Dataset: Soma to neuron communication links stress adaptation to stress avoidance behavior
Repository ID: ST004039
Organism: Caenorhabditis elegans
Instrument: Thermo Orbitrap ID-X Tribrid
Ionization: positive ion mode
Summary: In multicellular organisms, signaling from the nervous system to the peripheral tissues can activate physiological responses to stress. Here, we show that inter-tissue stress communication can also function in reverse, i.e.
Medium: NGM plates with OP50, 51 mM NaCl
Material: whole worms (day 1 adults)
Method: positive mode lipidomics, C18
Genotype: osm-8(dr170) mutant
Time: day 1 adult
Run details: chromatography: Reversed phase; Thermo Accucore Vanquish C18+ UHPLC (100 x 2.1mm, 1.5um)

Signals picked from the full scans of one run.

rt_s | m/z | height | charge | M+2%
868 | 364.233 | 5.4e5 | 1 | -
868 | 390.249 | 4.6e5 | - | -
868 | 504.317 | 1.7e5 | - | -
868 | 390.212 | 1.5e5 | - | -
868 | 295.115 | 1.2e5 | - | -
868 | 397.183 | 1.1e5 | - | -
868 | 688.521 | 1.0e5 | - | -
868 | 773.588 | 1.0e5 | - | -
868 | 659.493 | 9.6e4 | 2 | -
869 | 306.191 | 3.1e5 | - | -
869 | 432.295 | 2.9e5 | - | -
869 | 478.301 | 2.4e5 | - | -
869 | 422.275 | 2.4e5 | - | -
869 | 304.175 | 2.2e5 | - | -
869 | 322.186 | 1.8e5 | - | -
869 | 330.191 | 1.6e5 | - | -
869 | 740.558 | 1.4e5 | - | -
869 | 382.243 | 1.1e5 | - | -
869 | 756.554 | 1.1e5 | - | -
869 | 278.160 | 9.6e4 | - | -
869 | 369.188 | 9.3e4 | - | -
871 | 714.543 | 6.3e5 | 1 | -
871 | 766.535 | 4.5e5 | 1 | -
871 | 392.228 | 3.4e5 | - | -
871 | 434.275 | 2.8e5 | 1 | -
871 | 1488.100 | 2.0e5 | - | -
871 | 747.563 | 1.5e5 | - | -
871 | 850.632 | 1.5e5 | 1 | -
871 | 474.342 | 1.1e5 | - | -
872 | 420.259 | 5.2e5 | - | -
872 | 408.259 | 4.8e5 | 1 | -
872 | 728.559 | 4.5e5 | 1 | -
872 | 777.611 | 3.9e5 | 1 | -
872 | 760.585 | 3.6e5 | 1 | -
872 | 434.238 | 1.9e5 | - | -
872 | 438.270 | 1.8e5 | - | -
872 | 358.222 | 1.6e5 | - | -
872 | 283.154 | 1.5e5 | - | -
872 | 285.170 | 1.5e5 | - | -
872 | 805.642 | 1.4e5 | - | -
872 | 534.327 | 1.3e5 | - | -
872 | 488.322 | 1.3e5 | - | -
872 | 474.270 | 1.3e5 | - | -
872 | 550.322 | 1.3e5 | - | -
872 | 794.606 | 9.4e4 | - | -
874 | 318.191 | 6.3e5 | 1 | -
874 | 350.217 | 4.5e5 | - | -
874 | 464.285 | 3.4e5 | 1 | -
874 | 790.640 | 2.8e5 | - | -
874 | 402.249 | 2.4e5 | - | -
874 | 1476.100 | 2.1e5 | 1 | -
874 | 462.270 | 2.1e5 | - | -
874 | 378.249 | 2.0e5 | - | -
874 | 450.270 | 1.9e5 | - | -
874 | 294.191 | 1.7e5 | - | -
874 | 849.602 | 1.7e5 | 1 | -
874 | 474.306 | 1.5e5 | - | -
874 | 492.280 | 1.5e5 | - | -
874 | 482.296 | 1.5e5 | - | -
874 | 426.270 | 1.2e5 | - | -
874 | 313.163 | 9.8e4 | - | -
875 | 805.606 | 7.8e5 | 1 | 13
875 | 784.621 | 6.9e5 | 1 | -
875 | 833.637 | 6.9e5 | 1 | -
875 | 826.632 | 3.9e5 | 1 | -
875 | 352.233 | 3.2e5 | - | -
875 | 436.254 | 3.0e5 | 1 | -
875 | 418.244 | 2.6e5 | - | -
875 | 829.640 | 2.3e5 | 1 | -
875 | 446.275 | 2.2e5 | - | -
875 | 1464.101 | 2.2e5 | 1 | -
875 | 288.181 | 2.1e5 | - | -
875 | 875.685 | 2.0e5 | - | -
875 | 466.301 | 1.7e5 | - | -
875 | 424.254 | 1.5e5 | - | -
875 | 255.123 | 1.4e5 | - | -
875 | 304.212 | 1.3e5 | - | -
875 | 358.259 | 1.3e5 | - | -
875 | 336.238 | 1.3e5 | - | -
875 | 308.207 | 1.3e5 | - | -
875 | 591.571 | 1.2e5 | - | -
875 | 410.275 | 1.1e5 | - | -
875 | 400.233 | 1.1e5 | - | -
875 | 564.338 | 9.6e4 | - | -
877 | 788.580 | 8.2e5 | 1 | -
877 | 362.217 | 7.9e5 | 1 | -
877 | 763.584 | 5.0e5 | - | -
877 | 754.535 | 4.3e5 | 1 | -
877 | 376.233 | 4.3e5 | - | -
877 | 339.289 | 3.8e5 | - | -
877 | 810.562 | 3.3e5 | 1 | -
877 | 332.207 | 3.0e5 | - | -
877 | 462.306 | 2.7e5 | - | -
877 | 538.313 | 2.6e5 | 1 | -
877 | 432.259 | 2.0e5 | - | -
877 | 330.227 | 2.0e5 | - | -
877 | 360.202 | 1.8e5 | - | -
877 | 494.296 | 1.7e5 | - | -
877 | 316.175 | 1.7e5 | - | -
877 | 490.301 | 1.7e5 | - | -
